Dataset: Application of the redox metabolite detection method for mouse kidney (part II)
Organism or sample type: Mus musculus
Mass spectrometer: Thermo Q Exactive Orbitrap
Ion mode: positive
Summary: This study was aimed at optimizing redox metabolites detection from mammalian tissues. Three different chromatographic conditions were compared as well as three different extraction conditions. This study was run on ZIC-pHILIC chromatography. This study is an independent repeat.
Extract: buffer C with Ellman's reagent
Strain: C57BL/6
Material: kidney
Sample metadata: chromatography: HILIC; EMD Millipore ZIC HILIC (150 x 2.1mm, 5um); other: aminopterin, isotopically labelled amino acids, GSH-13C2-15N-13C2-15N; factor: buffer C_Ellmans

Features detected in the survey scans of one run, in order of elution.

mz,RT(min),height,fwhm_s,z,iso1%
334.874,20.06,3.8e5,12,-,-
568.785,20.06,3.0e5,10,-,-
418.856,20.06,2.1e5,10,-,-
440.839,20.06,2.1e5,12,-,-
268.902,20.06,1.3e5,15,-,-
502.839,20.06,1.2e5,10,-,-
524.821,20.06,1.2e5,12,-,-
542.858,20.06,1.2e5,12,-,-
396.874,20.06,9.2e4,15,-,-
648.821,20.06,8.8e4,9,-,-
668.741,20.06,7.5e4,9,-,-
730.742,20.06,7.4e4,7,-,-
690.723,20.06,7.4e4,7,-,-
564.839,20.06,6.4e4,10,-,-
292.882,20.06,6.2e4,12,-,-
752.724,20.06,5.4e4,7,-,-
180.102,20.06,5.0e4,397,-,-
770.756,20.06,4.6e4,12,-,-
584.759,20.09,1.5e5,9,-,-
518.787,20.09,1.5e5,10,-,-
224.912,20.09,9.5e4,13,-,-
646.759,20.09,8.5e4,9,-,-
686.777,20.09,6.7e4,7,-,-
624.776,20.09,6.1e4,7,-,-
624.751,20.09,6.0e4,9,-,-
394.854,20.09,5.8e4,7,-,-
708.758,20.09,5.6e4,9,-,-
478.794,20.11,2.8e5,10,-,-
312.892,20.11,1.6e5,13,-,-
562.777,20.11,7.3e4,6,-,-
602.795,20.11,7.2e4,10,-,-
284.867,20.11,6.9e4,13,-,-
328.881,20.11,6.8e4,10,-,-
540.794,20.11,6.7e4,9,-,-
390.831,20.11,5.8e4,12,-,-
324.858,20.11,5.7e4,19,-,-
684.715,20.11,5.7e4,7,-,-
372.830,20.14,5.2e5,12,-,-
412.823,20.14,3.6e5,10,-,-
434.831,20.14,1.3e5,10,-,-
600.733,20.14,1.2e5,9,-,-
456.814,20.14,1.1e5,10,-,-
558.831,20.14,9.2e4,12,-,-
496.831,20.14,9.2e4,9,-,-
218.896,20.14,8.5e4,12,-,-
186.918,20.14,7.5e4,13,-,-
518.812,20.14,7.4e4,9,-,-
412.848,20.14,7.2e4,10,-,-
594.722,20.14,6.9e4,12,-,-
578.750,20.14,6.9e4,10,-,-
374.828,20.14,6.2e4,9,-,-
640.751,20.14,5.9e4,6,-,-
596.787,20.14,5.9e4,9,-,-
662.734,20.14,5.7e4,9,-,-
700.689,20.14,5.7e4,7,-,-
196.938,20.14,5.6e4,12,-,-
414.820,20.14,5.3e4,6,-,-
430.795,20.14,5.2e4,7,-,-
580.813,20.14,5.2e4,7,-,-
706.697,20.14,5.1e4,7,-,-
618.769,20.14,4.9e4,7,-,-
428.797,20.16,2.9e5,9,-,-
350.848,20.16,2.8e5,10,-,-
494.769,20.16,2.3e5,9,-,-
268.864,20.16,1.6e5,12,-,-
450.804,20.16,1.0e5,10,-,-
472.788,20.16,8.9e4,9,-,-
534.761,20.16,8.6e4,9,-,-
308.856,20.16,8.2e4,12,-,-
534.786,20.16,7.6e4,7,-,-
222.917,20.16,7.6e4,13,-,-
616.708,20.16,7.3e4,12,-,-
500.870,20.16,7.2e4,10,-,-
512.769,20.16,5.8e4,7,-,-
550.736,20.16,5.7e4,6,-,-
634.743,20.16,5.7e4,10,-,-
496.766,20.16,4.9e4,6,-,-
410.827,20.16,4.6e4,9,-,-
388.804,20.19,3.1e5,10,-,-
510.742,20.19,2.1e5,10,-,-
328.866,20.19,1.3e5,13,-,-
574.805,20.19,1.1e5,12,-,-
512.805,20.19,7.1e4,10,-,-
284.876,20.19,6.3e4,12,-,-
678.709,20.19,6.2e4,7,-,-
390.802,20.19,5.7e4,12,-,-
734.700,20.19,5.5e4,6,-,-
426.801,20.19,5.5e4,7,-,-
512.740,20.19,5.3e4,7,-,-
322.832,20.21,5.2e5,13,-,-
404.778,20.21,2.6e5,15,-,-
366.822,20.21,2.4e5,13,-,-
444.771,20.21,1.7e5,12,-,-
202.892,20.21,1.2e5,18,-,-
488.761,20.21,1.0e5,9,-,-
324.830,20.21,1.0e5,12,-,-
428.822,20.21,8.2e4,13,-,-
612.761,20.21,7.7e4,12,-,-
550.760,20.21,7.5e4,9,-,-
300.841,20.21,7.0e4,16,-,-
632.682,20.21,6.8e4,15,-,-
566.708,20.21,6.6e4,6,-,-
304.863,20.21,6.1e4,19,-,-
610.696,20.21,5.8e4,9,-,-
650.717,20.21,5.4e4,9,-,-
422.778,20.21,5.3e4,13,-,-
244.883,20.21,5.3e4,13,-,-
710.657,20.21,5.2e4,25,-,-
344.855,20.21,4.6e4,12,-,-
344.840,20.24,1.5e5,18,-,-
526.717,20.24,1.5e5,10,-,-
466.779,20.24,1.2e5,15,-,-
628.735,20.24,1.0e5,13,-,-
504.734,20.24,1.0e5,13,-,-
156.945,20.24,9.4e4,22,-,-
566.734,20.24,8.2e4,18,-,-
406.776,20.24,8.0e4,16,-,-
750.672,20.24,7.2e4,9,-,-
648.654,20.24,6.9e4,9,-,-
588.717,20.24,5.8e4,7,-,-
712.717,20.24,5.5e4,7,-,-
360.829,20.24,5.3e4,13,-,-
528.715,20.24,5.2e4,7,-,-
368.820,20.24,4.8e4,15,-,-
338.806,20.26,3.7e5,24,-,-
284.837,20.26,2.1e5,21,-,-
590.779,20.26,1.2e5,12,-,-
384.794,20.26,9.5e4,18,-,-
528.779,20.26,8.0e4,15,-,-
604.691,20.26,6.6e4,12,-,-
630.733,20.26,5.1e4,10,-,-
544.689,20.26,4.8e4,12,-,-
460.745,20.29,1.3e5,15,-,-
340.804,20.29,1.1e5,21,-,-
728.691,20.29,7.7e4,18,-,-
766.647,20.29,6.9e4,16,-,-
666.691,20.29,6.7e4,13,-,-
462.743,20.29,6.1e4,10,-,-
704.647,20.29,5.3e4,21,-,-
382.796,20.31,3.1e5,21,-,-
420.752,20.31,2.2e5,42,-,-
542.691,20.31,1.3e5,16,-,-
544.753,20.31,1.2e5,18,-,-
582.709,20.31,9.0e4,45,-,-
476.719,20.31,8.8e4,39,-,-
608.752,20.31,5.5e4,39,-,-
444.796,20.34,1.6e5,18,-,-
606.753,20.34,1.5e5,25,-,-
682.665,20.34,1.0e5,34,-,-
422.750,20.34,8.2e4,24,-,-
744.666,20.34,8.1e4,37,-,-
478.716,20.34,5.9e4,39,-,-
546.751,20.34,4.8e4,19,-,-
642.642,20.34,4.7e4,21,-,-
482.752,20.36,1.5e5,19,-,-
644.709,20.36,1.3e5,22,-,-
520.709,20.36,1.0e5,31,-,-
560.663,20.36,6.1e4,37,-,-
720.621,20.36,5.9e4,34,-,-
484.750,20.36,5.7e4,19,-,-
784.619,20.36,5.7e4,34,-,-
663.686,20.36,5.5e4,12,-,-
882.576,20.36,5.0e4,33,-,-
300.811,20.39,3.7e5,42,-,-
620.664,20.39,8.0e4,24,-,-
522.707,20.39,5.3e4,31,-,-
820.576,20.39,5.2e4,33,-,-
684.663,20.41,4.6e4,15,-,-
398.770,20.44,3.3e5,39,-,-
622.727,20.44,2.3e5,37,-,-
660.683,20.44,1.9e5,33,1,29
400.768,20.44,1.3e5,39,-,-
782.621,20.44,9.8e4,36,-,-
322.858,20.44,8.4e4,48,-,-
652.695,20.44,4.9e4,9,-,-
354.780,20.46,3.9e5,40,-,-
460.770,20.46,2.1e5,40,-,-
560.727,20.46,1.9e5,34,-,-
558.665,20.46,1.3e5,36,-,-
418.756,20.46,7.8e4,33,-,-
700.638,20.46,7.0e4,30,-,-
600.680,20.46,6.9e4,36,-,-
646.708,20.46,6.3e4,42,-,-
629.682,20.46,5.9e4,27,-,-
671.673,20.46,5.6e4,27,-,-
587.658,20.46,4.7e4,10,-,-
758.575,20.46,4.7e4,18,-,-
243.980,20.49,1.7e5,49,-,-
536.682,20.49,1.2e5,30,1,37
500.724,20.49,7.4e4,34,-,-
422.814,20.49,5.8e4,42,-,-
494.690,20.49,5.2e4,33,-,-
538.712,20.49,4.8e4,22,-,-
360.814,20.51,2.5e5,43,-,-
462.768,20.51,9.7e4,36,-,-
800.594,20.51,8.1e4,30,-,-
736.596,20.51,7.4e4,31,-,-
492.692,20.51,7.0e4,33,-,-
616.654,20.51,5.4e4,25,-,-
138.919,20.54,2.3e5,37,-,-
